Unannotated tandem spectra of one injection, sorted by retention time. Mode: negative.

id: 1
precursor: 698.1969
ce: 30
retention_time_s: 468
moz: [59.0148,61.9875,119.0345,141.0134,143.0341,161.0469,179.0547,323.1021,329.1028,329.1140,473.1505,515.1387,515.1551,557.1767,575.1772,635.2174,668.3467,698.2045]
i: [42,162,54,22,58,97,999,50,47,54,67,21,83,152,118,89,65,293]

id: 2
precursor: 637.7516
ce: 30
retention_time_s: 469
moz: [59.0134,96.0132,189.0703,239.0925,423.1977,435.2118,503.6933,509.7051,509.7185,509.9498,518.7042,524.7027,525.1969,533.7092,542.7092,542.7236,550.2369,557.8687,565.2427,601.8027,619.9051,622.7366,623.2463,628.7489,628.7744]
i: [46,59,551,93,209,63,236,34,102,34,929,504,103,999,70,153,212,36,72,221,150,188,75,264,113]

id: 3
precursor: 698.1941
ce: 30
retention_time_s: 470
moz: [61.9886,143.0327,161.0469,177.0368,179.0552,323.0978,329.0989,329.1115,473.1534,515.1453,515.1677,551.1755,575.1785,592.2740,595.3243,605.4315,615.8571,635.2126,698.1976]
i: [193,25,62,32,999,160,22,137,40,64,99,41,85,32,54,22,55,100,192]

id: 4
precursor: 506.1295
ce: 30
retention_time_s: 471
moz: [61.9898]
i: [999]

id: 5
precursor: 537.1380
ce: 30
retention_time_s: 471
moz: [128.0365,239.0672,279.0601,346.0959,364.1080,390.0863,408.0978,431.1346,457.1256,475.1169,475.1404,515.1707,519.1105,519.1365,537.1391]
i: [49,70,333,23,39,74,175,17,27,27,108,33,94,259,999]

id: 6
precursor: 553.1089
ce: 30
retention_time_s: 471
moz: [128.0379,141.0211,295.0244,424.0558,535.0936,553.1080]
i: [66,35,38,181,68,999]

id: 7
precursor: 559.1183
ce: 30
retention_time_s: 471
moz: [128.0377,279.0618,430.0718,430.0874,497.1323,515.1267,541.1017,541.1230,541.1501,557.3469,559.1190]
i: [13,32,11,13,11,12,12,74,30,48,999]

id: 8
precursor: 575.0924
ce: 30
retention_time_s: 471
moz: [317.0074,446.0482,531.0760,531.1132,538.8723,557.0967,575.0950]
i: [51,33,36,24,12,37,999]

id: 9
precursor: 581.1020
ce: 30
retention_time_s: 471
moz: [581.0610,581.1038]
i: [87,999]

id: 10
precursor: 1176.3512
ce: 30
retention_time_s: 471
moz: [1176.2999,1176.3162,1176.3553,1176.4158,1176.5005]
i: [31,70,999,139,93]

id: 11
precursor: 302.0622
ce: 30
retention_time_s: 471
moz: [140.0180,222.2422,222.2840,223.9683,224.2382,224.8270,225.0269,225.7612,225.9594,225.9931,226.7606,226.7902,227.1877,229.1229]
i: [739,372,124,498,374,999,999,500,500,250,376,125,376,126]

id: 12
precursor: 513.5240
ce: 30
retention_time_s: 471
moz: [128.0340]
i: [999]

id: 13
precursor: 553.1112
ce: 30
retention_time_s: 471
moz: [251.0367,295.0266,295.0394,406.0605,424.0700,424.0855,491.0995,491.1193,509.1072,517.0841,535.0958,535.1115,535.1379,553.1097]
i: [38,95,109,64,180,49,35,105,54,36,220,55,147,999]

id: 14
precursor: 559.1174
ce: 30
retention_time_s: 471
moz: [301.0401,430.0759,430.0892,541.1165,559.1205]
i: [18,11,28,103,999]

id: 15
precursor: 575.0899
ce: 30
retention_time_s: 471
moz: [128.0368,446.0666,531.1100,538.8951,575.0939]
i: [16,39,267,65,999]

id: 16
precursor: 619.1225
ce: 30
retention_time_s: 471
moz: [559.1196,583.1120,601.1183,601.1420,619.1315]
i: [999,167,296,127,429]

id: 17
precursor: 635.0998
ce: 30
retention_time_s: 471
moz: [179.0493,515.1639,531.0997,537.1455,575.0992,575.1497,635.1036]
i: [71,36,148,50,999,26,188]

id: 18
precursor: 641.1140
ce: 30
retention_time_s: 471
moz: [559.1290,560.8026,581.1028,586.7986,641.1169]
i: [754,75,999,232,323]

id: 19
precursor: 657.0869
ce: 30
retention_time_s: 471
moz: [559.1008,575.0740,597.0775,597.1136,657.0961]
i: [691,140,999,107,599]

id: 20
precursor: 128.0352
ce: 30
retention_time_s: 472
moz: [76.9729]
i: [999]

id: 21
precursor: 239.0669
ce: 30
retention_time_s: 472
moz: [59.0175,78.9588,158.9252,160.9511,160.9605,176.9011,220.8782]
i: [40,93,999,66,66,46,129]

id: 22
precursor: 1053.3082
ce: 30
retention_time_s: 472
moz: [515.1497,515.1629,537.1343,537.1513,537.1780,1053.3105]
i: [218,82,42,24,48,999]

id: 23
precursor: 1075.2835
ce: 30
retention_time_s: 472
moz: [515.1627,1075.2721]
i: [443,999]

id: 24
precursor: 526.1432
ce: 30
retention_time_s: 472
moz: [239.0631,515.1677]
i: [486,999]

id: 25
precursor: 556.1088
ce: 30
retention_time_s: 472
moz: [128.0354,531.1063,538.1343]
i: [70,284,999]

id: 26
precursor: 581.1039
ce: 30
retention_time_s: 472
moz: [581.0775,581.1085,581.1306]
i: [207,999,207]

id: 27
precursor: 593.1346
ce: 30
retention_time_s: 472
moz: [128.0350,239.0660,350.0975,417.1269,479.1366,497.1611,539.0950,557.1320,575.0766,575.0901,575.1341]
i: [175,210,272,297,467,194,180,412,349,999,93]

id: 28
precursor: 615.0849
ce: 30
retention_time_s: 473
moz: [307.0015,491.0804,499.0658,517.0677,535.0688,555.0844,555.1091,597.0468,597.0884]
i: [999,421,531,756,549,336,224,522,348]

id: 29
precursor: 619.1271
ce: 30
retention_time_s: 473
moz: [559.0754,559.1152,583.1241,601.0779,601.1226,601.1453]
i: [109,999,371,75,339,527]

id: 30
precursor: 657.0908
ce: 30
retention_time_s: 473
moz: [559.1053,575.0920,597.0690]
i: [644,327,999]

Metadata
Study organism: Galaxea fascicularis, Clavularia inflata
Acquired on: ABI Sciex 6600 TripleTOF
Preparation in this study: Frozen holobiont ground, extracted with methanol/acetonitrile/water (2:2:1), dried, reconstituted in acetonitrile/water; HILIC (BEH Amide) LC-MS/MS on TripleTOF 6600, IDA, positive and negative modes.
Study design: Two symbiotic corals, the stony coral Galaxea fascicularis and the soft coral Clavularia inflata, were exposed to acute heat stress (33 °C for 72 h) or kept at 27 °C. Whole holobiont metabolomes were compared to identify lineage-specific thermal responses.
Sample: material: whole coral holobiont; method: HILIC, negative mode; treatment: heat stress (33 °C); time: 72 h
Dataset: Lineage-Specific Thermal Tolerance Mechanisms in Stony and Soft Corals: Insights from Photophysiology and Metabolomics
